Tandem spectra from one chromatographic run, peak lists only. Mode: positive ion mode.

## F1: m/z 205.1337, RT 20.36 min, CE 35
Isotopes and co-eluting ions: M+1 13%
188.133 ... 100
189.151 ... 10

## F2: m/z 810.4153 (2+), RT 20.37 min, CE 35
736.602 ... 100
680.024 ... 54
801.915 ... 45
1164.403 ... 21
722.639 ... 13
666.064 ... 13
1165.443 ... 11
1065.462 ... 10
788.602 ... 10
737.445 ... 9
1221.641 ... 8
787.788 ... 8
680.927 ... 7
1222.569 ... 5
793.653 ... 5
1066.464 ... 5
994.253 ... 4
308.248 ... 3
1166.561 ... 2
995.427 ... 2
666.907 ... 2
538.285 ... 2

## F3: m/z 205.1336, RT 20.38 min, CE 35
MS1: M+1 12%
188.119 ... 100
189.126 ... 9

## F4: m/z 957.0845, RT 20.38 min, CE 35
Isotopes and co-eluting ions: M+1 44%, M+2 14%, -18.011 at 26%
477.012 ... 100
459.042 ... 50
337.066 ... 47
938.945 ... 39
449.035 ... 28
494.903 ... 23
602.961 ... 20
430.990 ... 15
303.031 ... 13
478.081 ... 12
275.196 ... 9
319.028 ... 8
620.960 ... 8
460.151 ... 6
939.991 ... 6
467.056 ... 6
920.744 ... 6
403.047 ... 5
338.147 ... 4
585.031 ... 4
463.084 ... 4
273.025 ... 4

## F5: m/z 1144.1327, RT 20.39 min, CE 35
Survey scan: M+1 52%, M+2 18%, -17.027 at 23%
956.881 ... 100
957.949 ... 11
938.871 ... 4
1090.761 ... 2
1125.636 ... 1
1109.011 ... 1

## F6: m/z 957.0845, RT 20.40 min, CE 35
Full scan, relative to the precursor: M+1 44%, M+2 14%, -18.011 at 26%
476.997 ... 100
477.988 ... 67
337.033 ... 55
459.035 ... 50
449.008 ... 32
459.987 ... 28
939.882 ... 28
338.091 ... 20
450.112 ... 20
604.043 ... 18
303.107 ... 17
602.997 ... 15
431.035 ... 15
494.989 ... 14
275.038 ... 14
319.033 ... 10
921.885 ... 9
432.128 ... 8
939.003 ... 8
622.087 ... 8
621.083 ... 8
496.032 ... 7

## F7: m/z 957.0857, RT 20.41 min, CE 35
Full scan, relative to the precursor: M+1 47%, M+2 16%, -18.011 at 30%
476.905 ... 100
337.043 ... 42
458.994 ... 38
938.916 ... 37
449.015 ... 25
603.020 ... 17
478.062 ... 15
494.978 ... 12
431.094 ... 12
303.073 ... 11
274.987 ... 11
620.980 ... 9
920.861 ... 7
466.890 ... 6
319.140 ... 6
940.041 ... 6
585.005 ... 6
460.055 ... 6
338.112 ... 5
273.037 ... 4
450.123 ... 4
301.054 ... 4

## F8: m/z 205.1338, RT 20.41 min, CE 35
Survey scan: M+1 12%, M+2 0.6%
188.083 ... 100
189.111 ... 11

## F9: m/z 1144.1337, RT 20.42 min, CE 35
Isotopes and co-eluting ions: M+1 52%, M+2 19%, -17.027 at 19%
956.915 ... 100
957.974 ... 9
938.967 ... 4
1090.700 ... 2
1108.928 ... 1
476.941 ... 1

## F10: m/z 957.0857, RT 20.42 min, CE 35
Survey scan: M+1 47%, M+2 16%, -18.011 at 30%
476.942 ... 100
337.052 ... 46
459.028 ... 38
938.892 ... 37
449.023 ... 25
494.908 ... 21
602.906 ... 19
478.133 ... 17
939.943 ... 15
430.973 ... 12
302.984 ... 9
275.081 ... 9
620.938 ... 8
319.008 ... 7
920.956 ... 7
460.045 ... 7
338.088 ... 7
604.039 ... 6
585.040 ... 5
467.039 ... 5
450.147 ... 5
432.038 ... 4

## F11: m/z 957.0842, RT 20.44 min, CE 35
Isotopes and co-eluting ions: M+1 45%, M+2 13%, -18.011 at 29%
476.968 ... 100
337.027 ... 41
458.968 ... 41
938.916 ... 39
449.015 ... 34
494.905 ... 17
430.980 ... 15
478.089 ... 15
602.983 ... 14
303.068 ... 12
620.995 ... 10
275.041 ... 9
920.840 ... 7
318.994 ... 7
338.037 ... 6
460.043 ... 6
466.996 ... 5
584.992 ... 4
463.110 ... 4
940.117 ... 4
450.073 ... 4
300.957 ... 4

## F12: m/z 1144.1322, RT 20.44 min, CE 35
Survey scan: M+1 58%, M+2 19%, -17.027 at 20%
956.897 ... 100
957.956 ... 11
938.957 ... 4
1090.818 ... 2
1125.802 ... 1
1108.761 ... 1
476.922 ... 1

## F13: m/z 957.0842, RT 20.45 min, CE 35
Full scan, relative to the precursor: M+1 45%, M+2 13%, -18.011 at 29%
476.958 ... 100
337.048 ... 37
459.012 ... 32
938.989 ... 29
448.962 ... 28
477.947 ... 20
494.973 ... 19
603.007 ... 19
302.990 ... 12
430.985 ... 11
275.011 ... 10
939.973 ... 9
620.975 ... 8
460.044 ... 7
467.033 ... 5
450.058 ... 5
338.085 ... 5
319.009 ... 5
920.707 ... 4
585.150 ... 4
402.900 ... 4
479.067 ... 4

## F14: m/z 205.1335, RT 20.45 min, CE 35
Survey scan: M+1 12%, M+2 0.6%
188.114 ... 100

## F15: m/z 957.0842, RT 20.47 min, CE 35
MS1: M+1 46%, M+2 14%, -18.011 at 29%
476.942 ... 100
337.042 ... 41
449.025 ... 33
938.922 ... 33
458.995 ... 29
494.891 ... 21
477.955 ... 15
603.018 ... 13
303.018 ... 12
275.024 ... 11
620.949 ... 9
430.983 ... 8
460.134 ... 7
467.025 ... 6
319.091 ... 5
273.025 ... 5
940.023 ... 5
338.162 ... 5
585.058 ... 5
450.148 ... 4
403.021 ... 4
463.161 ... 4

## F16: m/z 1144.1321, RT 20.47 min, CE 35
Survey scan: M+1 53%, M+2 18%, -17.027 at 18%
956.884 ... 100
958.077 ... 10
938.952 ... 4
1090.751 ... 2
1108.712 ... 2
1125.595 ... 1

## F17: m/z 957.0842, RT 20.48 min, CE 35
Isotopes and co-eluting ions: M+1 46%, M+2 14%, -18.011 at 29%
477.023 ... 100
337.080 ... 37
449.089 ... 35
938.914 ... 28
459.039 ... 26
478.099 ... 17
495.030 ... 17
602.997 ... 15
939.958 ... 11
275.011 ... 10
431.028 ... 8
303.144 ... 8
620.953 ... 7
450.121 ... 6
338.199 ... 5
920.822 ... 5
585.110 ... 5
460.029 ... 5
466.948 ... 4
273.170 ... 4
445.093 ... 4
463.086 ... 4

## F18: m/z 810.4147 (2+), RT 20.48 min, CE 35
736.320 ... 100
736.968 ... 80
801.797 ... 57
680.481 ... 47
679.770 ... 47
1164.440 ... 39
788.125 ... 23
722.653 ... 21
1165.493 ... 19
665.834 ... 19
1065.444 ... 17
1221.512 ... 15
802.529 ... 14
666.521 ... 12
793.517 ... 10
1222.530 ... 8
1066.417 ... 8
994.361 ... 7
308.221 ... 5
728.058 ... 5
1166.618 ... 4
788.987 ... 4

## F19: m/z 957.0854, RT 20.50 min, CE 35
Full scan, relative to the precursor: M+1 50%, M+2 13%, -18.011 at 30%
476.909 ... 100
449.013 ... 33
337.014 ... 33
938.903 ... 26
494.906 ... 20
458.994 ... 19
478.021 ... 13
603.009 ... 11
275.018 ... 10
620.914 ... 8
302.985 ... 8
431.011 ... 8
319.082 ... 6
460.168 ... 5
940.059 ... 4
450.129 ... 4
585.009 ... 4
496.050 ... 3
273.061 ... 3
466.981 ... 3
444.950 ... 3
604.161 ... 3

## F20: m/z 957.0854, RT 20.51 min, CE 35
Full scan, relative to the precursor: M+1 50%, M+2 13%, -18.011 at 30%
476.944 ... 100
449.031 ... 34
337.033 ... 29
494.938 ... 22
477.981 ... 20
938.955 ... 19
459.000 ... 15
275.014 ... 10
602.992 ... 10
620.988 ... 9
431.052 ... 8
449.993 ... 6
939.991 ... 6
303.039 ... 5
466.961 ... 5
319.121 ... 5
445.050 ... 4
496.014 ... 4
920.955 ... 4
338.103 ... 4
273.074 ... 4
478.974 ... 3

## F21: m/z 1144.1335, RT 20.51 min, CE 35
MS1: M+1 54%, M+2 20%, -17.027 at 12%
956.942 ... 100
938.914 ... 3
477.049 ... 2
1125.700 ... 1
1109.134 ... 1
1090.800 ... 1
494.926 ... 1

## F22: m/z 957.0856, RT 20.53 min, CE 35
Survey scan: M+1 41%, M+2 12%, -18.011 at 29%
476.940 ... 100
449.027 ... 40
337.021 ... 31
494.847 ... 21
938.868 ... 19
478.033 ... 16
458.975 ... 13
275.075 ... 10
602.964 ... 9
620.934 ... 9
450.101 ... 7
431.098 ... 6
303.045 ... 5
319.025 ... 5
338.014 ... 5
939.920 ... 4
460.000 ... 4
272.933 ... 3
585.048 ... 3
467.043 ... 3
445.016 ... 3
574.989 ... 3

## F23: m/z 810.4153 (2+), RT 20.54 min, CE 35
736.516 ... 100
679.746 ... 32
801.745 ... 31
680.504 ... 28
1164.392 ... 21
666.020 ... 16
722.614 ... 16
737.389 ... 14
1165.490 ... 13
802.576 ... 11
788.549 ... 10
1221.432 ... 10
787.820 ... 9
1065.439 ... 9
1066.418 ... 6
994.283 ... 5
1222.418 ... 4
727.694 ... 4
793.062 ... 3
1166.602 ... 3
308.191 ... 2
456.232 ... 2

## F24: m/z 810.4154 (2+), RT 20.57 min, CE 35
736.312 ... 100
736.914 ... 80
679.879 ... 57
680.526 ... 42
1164.412 ... 34
737.524 ... 29
722.617 ... 22
1165.434 ... 19
802.041 ... 17
666.524 ... 17
787.868 ... 15
788.567 ... 14
1065.467 ... 14
1221.434 ... 13
665.787 ... 11
793.154 ... 9
794.079 ... 9
1222.552 ... 9
801.331 ... 8
1066.466 ... 7
994.497 ... 7
1166.461 ... 7

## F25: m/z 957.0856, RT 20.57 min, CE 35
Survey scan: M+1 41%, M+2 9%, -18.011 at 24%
476.946 ... 100
448.992 ... 38
337.034 ... 35
459.062 ... 17
938.982 ... 16
495.015 ... 15
603.196 ... 12
275.051 ... 11
621.068 ... 8
431.064 ... 7
303.086 ... 4
319.133 ... 4
467.031 ... 4
272.960 ... 4
920.844 ... 3
403.171 ... 3
585.086 ... 3
444.984 ... 2
557.002 ... 2
463.226 ... 2
494.358 ... 2
421.026 ... 2

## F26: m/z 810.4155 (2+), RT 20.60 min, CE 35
736.596 ... 100
679.778 ... 29
680.540 ... 27
1164.420 ... 19
788.080 ... 15
737.540 ... 14
666.024 ... 13
801.785 ... 13
722.616 ... 11
1165.496 ... 11
1065.491 ... 8
1221.496 ... 8
793.299 ... 5
1066.566 ... 4
1222.460 ... 4
1223.495 ... 4
794.101 ... 4
994.313 ... 4
1166.525 ... 3
727.695 ... 3
789.063 ... 3
802.662 ... 3

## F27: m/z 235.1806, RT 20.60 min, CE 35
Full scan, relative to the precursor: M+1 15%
86.022 ... 100
87.048 ... 62
166.083 ... 9
218.100 ... 3
151.024 ... 2
227.041 ... 1
197.059 ... 1

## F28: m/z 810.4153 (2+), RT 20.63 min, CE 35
736.994 ... 100
736.318 ... 92
680.529 ... 51
679.762 ... 47
1164.453 ... 33
788.110 ... 25
801.910 ... 25
666.092 ... 22
1165.501 ... 20
1065.385 ... 14
722.364 ... 14
1221.543 ... 13
723.224 ... 12
793.153 ... 9
737.950 ... 9
1222.553 ... 8
794.023 ... 8
994.439 ... 8
1066.440 ... 7
1166.485 ... 5
666.994 ... 5
308.301 ... 5

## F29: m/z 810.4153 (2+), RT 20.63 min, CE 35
736.739 ... 100
802.345 ... 59
680.395 ... 46
737.483 ... 33
1165.447 ... 22
679.786 ... 16
788.261 ... 14
666.245 ... 14
681.028 ... 13
1222.510 ... 11
722.746 ... 11
1164.477 ... 10
1166.444 ... 9
1065.480 ... 7
801.622 ... 7
789.000 ... 7
1066.403 ... 6
793.264 ... 6
723.468 ... 5
727.996 ... 5
666.912 ... 5
794.117 ... 5

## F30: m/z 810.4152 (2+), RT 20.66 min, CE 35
736.413 ... 100
737.055 ... 81
680.096 ... 77
1164.450 ... 28
788.014 ... 23
801.769 ... 21
666.083 ... 21
1165.480 ... 18
1065.395 ... 13
681.165 ... 13
1221.377 ... 11
723.037 ... 11
722.381 ... 10
1222.457 ... 9
793.455 ... 8
1066.428 ... 7
994.326 ... 7
789.075 ... 7
738.039 ... 7
1166.421 ... 6
727.693 ... 6
456.255 ... 4

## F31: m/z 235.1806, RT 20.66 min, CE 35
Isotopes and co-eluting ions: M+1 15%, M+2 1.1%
86.075 ... 100
87.053 ... 55
166.132 ... 6
218.075 ... 2

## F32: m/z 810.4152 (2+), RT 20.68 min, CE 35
736.376 ... 100
737.134 ... 86
680.516 ... 53
679.784 ... 43
1164.420 ... 29
801.645 ... 22
788.527 ... 18
666.098 ... 17
1165.465 ... 16
787.744 ... 14
723.118 ... 13
1221.460 ... 12
1065.403 ... 11
722.340 ... 10
793.130 ... 9
1222.552 ... 7
1066.477 ... 7
794.114 ... 7
1166.540 ... 7
994.343 ... 6
667.071 ... 6
681.566 ... 6

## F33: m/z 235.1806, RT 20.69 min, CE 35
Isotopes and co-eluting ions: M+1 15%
86.074 ... 100
87.059 ... 6

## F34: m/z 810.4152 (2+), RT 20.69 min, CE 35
736.718 ... 100
680.175 ... 55
802.509 ... 37
737.481 ... 26
801.790 ... 25
1165.500 ... 20
1164.505 ... 17
788.459 ... 17
722.903 ... 16
666.215 ... 15
680.978 ... 14
1222.485 ... 9
1066.465 ... 8
1065.402 ... 8
1221.510 ... 7
1166.528 ... 6
794.013 ... 5
995.412 ... 4
666.993 ... 4
793.200 ... 4
728.017 ... 4
994.339 ... 3

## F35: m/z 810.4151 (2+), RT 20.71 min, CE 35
736.542 ... 100
680.551 ... 31
679.824 ... 30
1164.417 ... 19
737.530 ... 18
788.036 ... 16
722.811 ... 14
1165.474 ... 13
801.828 ... 13
666.109 ... 11
1221.439 ... 9
1065.418 ... 8
1222.460 ... 5
793.573 ... 5
1066.380 ... 5
792.935 ... 4
994.436 ... 4
789.031 ... 4
1166.516 ... 3
727.603 ... 3
667.103 ... 3
794.427 ... 3

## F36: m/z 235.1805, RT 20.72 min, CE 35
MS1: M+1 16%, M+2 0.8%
86.050 ... 100
87.066 ... 6

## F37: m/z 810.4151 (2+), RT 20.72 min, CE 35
736.697 ... 100
680.115 ... 56
802.432 ... 42
737.460 ... 26
801.745 ... 23
1165.420 ... 19
1164.416 ... 17
788.545 ... 16
680.975 ... 16
722.688 ... 15
666.137 ... 14
1222.513 ... 9
1065.443 ... 9
1066.516 ... 8
1221.456 ... 7
736.090 ... 7
1166.494 ... 6
793.988 ... 6
728.022 ... 5
994.380 ... 5
995.397 ... 4
787.797 ... 4

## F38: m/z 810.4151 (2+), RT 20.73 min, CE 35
736.522 ... 100
680.509 ... 30
679.775 ... 26
737.461 ... 21
1164.500 ... 20
1165.443 ... 12
722.663 ... 11
788.595 ... 10
666.598 ... 9
802.110 ... 9
1221.464 ... 9
665.816 ... 8
1065.380 ... 7
787.786 ... 7
1066.512 ... 5
1222.566 ... 5
801.502 ... 5
994.477 ... 4
1166.364 ... 4
793.375 ... 3
681.450 ... 3
792.682 ... 3

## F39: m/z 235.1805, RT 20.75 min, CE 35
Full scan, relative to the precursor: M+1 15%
86.023 ... 100

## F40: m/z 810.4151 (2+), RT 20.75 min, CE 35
736.975 ... 100
680.140 ... 50
802.438 ... 42
736.320 ... 22
1165.431 ... 18
666.240 ... 18
801.794 ... 17
681.005 ... 16
788.285 ... 16
1164.432 ... 15
722.746 ... 11
1222.485 ... 10
794.002 ... 7
1066.427 ... 7
1166.484 ... 6
737.883 ... 6
1065.460 ... 6
1221.491 ... 6
788.961 ... 5
995.410 ... 5
723.442 ... 5
728.205 ... 4

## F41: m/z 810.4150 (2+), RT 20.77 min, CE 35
736.590 ... 100
679.890 ... 30
680.640 ... 29
1164.352 ... 17
666.128 ... 13
737.594 ... 13
1165.455 ... 13
802.000 ... 12
723.044 ... 10
787.808 ... 9
1065.412 ... 9
788.629 ... 8
1221.412 ... 8
1222.448 ... 6
793.246 ... 6
722.340 ... 5
1066.422 ... 5
1166.542 ... 5
994.318 ... 5
794.125 ... 4
667.106 ... 3
728.475 ... 3

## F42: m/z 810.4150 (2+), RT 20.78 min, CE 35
736.575 ... 100
680.009 ... 44
801.768 ... 28
737.602 ... 23
1164.431 ... 18
788.026 ... 16
722.581 ... 13
1165.446 ... 12
666.120 ... 11
681.128 ... 10
802.478 ... 9
1065.399 ... 8
1221.471 ... 7
1222.460 ... 6
793.152 ... 4
1166.501 ... 4
1066.454 ... 4
793.936 ... 3
789.009 ... 3
667.015 ... 3
723.580 ... 3
994.374 ... 3

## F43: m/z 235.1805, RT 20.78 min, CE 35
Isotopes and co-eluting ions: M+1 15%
86.050 ... 100
87.079 ... 56
166.159 ... 6
218.096 ... 2

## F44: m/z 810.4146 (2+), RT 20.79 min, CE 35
736.990 ... 100
736.339 ... 86
680.056 ... 77
1164.401 ... 32
801.744 ... 22
788.043 ... 21
666.115 ... 20
1165.506 ... 19
681.025 ... 15
723.095 ... 14
1065.466 ... 14
722.329 ... 13
1221.449 ... 11
793.123 ... 10
1222.480 ... 9
738.003 ... 8
1166.533 ... 7
789.002 ... 6
994.534 ... 6
1066.470 ... 6
793.999 ... 6
727.651 ... 5

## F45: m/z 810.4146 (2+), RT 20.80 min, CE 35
736.415 ... 100
737.032 ... 77
680.057 ... 75
802.114 ... 46
1164.396 ... 26
788.080 ... 24
1165.492 ... 20
722.611 ... 17
666.066 ... 16
681.055 ... 15
738.005 ... 13
1221.489 ... 12
793.443 ... 11
1065.428 ... 11
1166.540 ... 7
1222.441 ... 7
723.360 ... 7
789.043 ... 6
1066.361 ... 6
727.728 ... 5
801.347 ... 5
994.386 ... 4

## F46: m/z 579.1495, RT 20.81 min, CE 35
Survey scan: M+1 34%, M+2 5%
409.055 ... 100
426.980 ... 85
452.963 ... 53
291.053 ... 51
560.978 ... 50
289.008 ... 32
300.985 ... 29
435.091 ... 28
411.122 ... 26
247.135 ... 24
410.030 ... 17
427.979 ... 15
271.145 ... 15
439.083 ... 14
549.004 ... 14
275.064 ... 13
562.079 ... 11
436.193 ... 10
303.182 ... 9
454.100 ... 8
287.046 ... 8
367.193 ... 6

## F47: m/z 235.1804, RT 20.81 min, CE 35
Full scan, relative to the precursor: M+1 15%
86.063 ... 100
87.065 ... 52
166.062 ... 6

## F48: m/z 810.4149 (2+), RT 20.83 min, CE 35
736.598 ... 100
680.059 ... 46
1164.461 ... 17
737.609 ... 15
801.751 ... 14
788.094 ... 13
1165.492 ... 13
681.050 ... 10
1221.490 ... 8
722.412 ... 8
1065.373 ... 7
665.755 ... 7
723.037 ... 7
666.381 ... 5
1066.491 ... 5
793.598 ... 4
727.645 ... 4
789.117 ... 4
1222.545 ... 4
308.203 ... 3
994.343 ... 3
1166.495 ... 3

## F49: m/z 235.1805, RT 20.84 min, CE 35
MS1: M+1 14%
86.060 ... 100
87.059 ... 5

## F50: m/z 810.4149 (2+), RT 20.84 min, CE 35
736.790 ... 100
680.518 ... 32
801.840 ... 29
679.809 ... 21
802.486 ... 18
1164.428 ... 15
722.685 ... 13
1165.520 ... 12
788.249 ... 11
666.527 ... 9
1065.420 ... 7
1221.497 ... 6
1222.473 ... 6
665.851 ... 5
1066.409 ... 4
994.356 ... 4
794.099 ... 4
1166.500 ... 4
793.370 ... 3
1223.532 ... 3
723.516 ... 2
789.012 ... 2

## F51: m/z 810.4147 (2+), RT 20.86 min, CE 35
736.386 ... 100
680.043 ... 81
737.058 ... 81
1164.427 ... 29
801.849 ... 22
666.029 ... 21
722.615 ... 21
1165.491 ... 16
681.058 ... 15
787.823 ... 14
788.444 ... 14
1065.403 ... 12
1221.546 ... 10
793.148 ... 9
1066.466 ... 8
737.895 ... 7
1222.495 ... 7
1166.475 ... 7
727.670 ... 6
994.355 ... 6
794.122 ... 5
667.062 ... 5

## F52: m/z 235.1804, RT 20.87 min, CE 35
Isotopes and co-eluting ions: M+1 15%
86.034 ... 100
87.147 ... 6

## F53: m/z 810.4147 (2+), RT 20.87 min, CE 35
737.017 ... 100
680.499 ... 50
802.506 ... 43
736.378 ... 35
801.772 ... 29
1165.412 ... 23
679.777 ... 22
1164.403 ... 21
666.176 ... 17
722.776 ... 16
788.157 ... 14
1222.469 ... 10
788.998 ... 9
1166.448 ... 8
1066.432 ... 8
1065.432 ... 8
1221.489 ... 7
793.601 ... 5
723.575 ... 4
666.961 ... 4
994.375 ... 4
737.950 ... 4

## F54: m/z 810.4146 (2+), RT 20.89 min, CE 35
736.559 ... 100
680.203 ... 54
1164.418 ... 19
737.509 ... 19
801.838 ... 11
1165.462 ... 11
722.607 ... 11
665.902 ... 9
787.841 ... 8
788.646 ... 8
1065.433 ... 8
1221.426 ... 7
793.078 ... 6
1222.421 ... 5
666.612 ... 5
1066.459 ... 4
727.636 ... 4
1166.488 ... 4
994.362 ... 4
681.465 ... 3
794.166 ... 3
308.161 ... 3

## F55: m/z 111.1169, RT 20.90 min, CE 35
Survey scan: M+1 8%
69.019 ... 100
90.566 ... 5
83.108 ... 3
55.021 ... 2
99.392 ... 2

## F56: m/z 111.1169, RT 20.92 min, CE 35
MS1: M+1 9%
69.052 ... 100
89.530 ... 24
98.286 ... 6
83.061 ... 4
90.555 ... 4
55.023 ... 3
99.214 ... 1
57.129 ... 1

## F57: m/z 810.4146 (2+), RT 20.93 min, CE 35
736.635 ... 100
679.872 ... 39
801.982 ... 35
680.535 ... 22
1164.424 ... 20
788.153 ... 16
722.665 ... 13
1165.445 ... 11
665.864 ... 9
1221.457 ... 9
1065.366 ... 8
666.517 ... 6
793.264 ... 5
801.362 ... 5
1066.345 ... 5
1222.480 ... 5
994.417 ... 4
727.708 ... 3
308.143 ... 2
793.932 ... 2
456.236 ... 2
1358.660 ... 2

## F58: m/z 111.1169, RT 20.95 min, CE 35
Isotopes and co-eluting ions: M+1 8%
69.006 ... 100
83.061 ... 4
55.019 ... 2

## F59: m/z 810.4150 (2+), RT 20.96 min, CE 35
736.551 ... 100
801.887 ... 40
679.796 ... 34
680.477 ... 26
1164.408 ... 22
722.638 ... 15
1165.469 ... 12
665.854 ... 10
1221.457 ... 9
1065.390 ... 9
787.767 ... 8
788.428 ... 7
666.576 ... 7
1222.528 ... 6
737.469 ... 6
793.097 ... 5
994.356 ... 5
728.146 ... 4
1066.457 ... 3
308.210 ... 3
439.082 ... 3
794.063 ... 2

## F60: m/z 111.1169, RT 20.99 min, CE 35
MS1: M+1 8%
69.048 ... 100
83.048 ... 4
55.054 ... 3

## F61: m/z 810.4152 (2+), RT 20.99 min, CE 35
736.350 ... 100
736.994 ... 68
801.926 ... 62
679.853 ... 52
1164.437 ... 32
680.500 ... 32
666.107 ... 26
1165.482 ... 17
787.812 ... 16
788.476 ... 14
1065.385 ... 14
1221.486 ... 12
722.961 ... 12
722.316 ... 10
1222.489 ... 8
1066.445 ... 8
793.535 ... 8
994.439 ... 8
727.791 ... 5
308.253 ... 5
780.173 ... 4
995.409 ... 3

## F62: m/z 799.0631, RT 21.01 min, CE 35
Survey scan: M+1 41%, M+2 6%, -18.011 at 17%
337.000 ... 100
318.972 ... 10
338.109 ... 10
780.995 ... 9
463.022 ... 7
273.113 ... 6
245.118 ... 5
275.140 ... 5
235.100 ... 5
445.072 ... 4
301.048 ... 3
762.959 ... 3
247.050 ... 3
781.995 ... 2
291.094 ... 2
303.121 ... 2
427.038 ... 2
263.112 ... 1
320.025 ... 1

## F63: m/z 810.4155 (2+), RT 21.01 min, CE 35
736.571 ... 100
680.043 ... 54
737.573 ... 23
1164.444 ... 20
666.037 ... 14
722.596 ... 14
801.704 ... 12
681.065 ... 11
1165.475 ... 10
1065.450 ... 9
788.514 ... 9
1221.507 ... 8
787.826 ... 8
1222.508 ... 5
793.154 ... 5
727.672 ... 4
1066.340 ... 4
793.975 ... 4
994.366 ... 4
1166.471 ... 3
723.607 ... 3
456.241 ... 3

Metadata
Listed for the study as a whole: Jatropha curcas, blank sample
Acquired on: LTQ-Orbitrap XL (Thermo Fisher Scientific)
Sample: tissue: fruit; organism: Jatropha curcas; isolate: KDRI2022_SE15_JC0004
Project: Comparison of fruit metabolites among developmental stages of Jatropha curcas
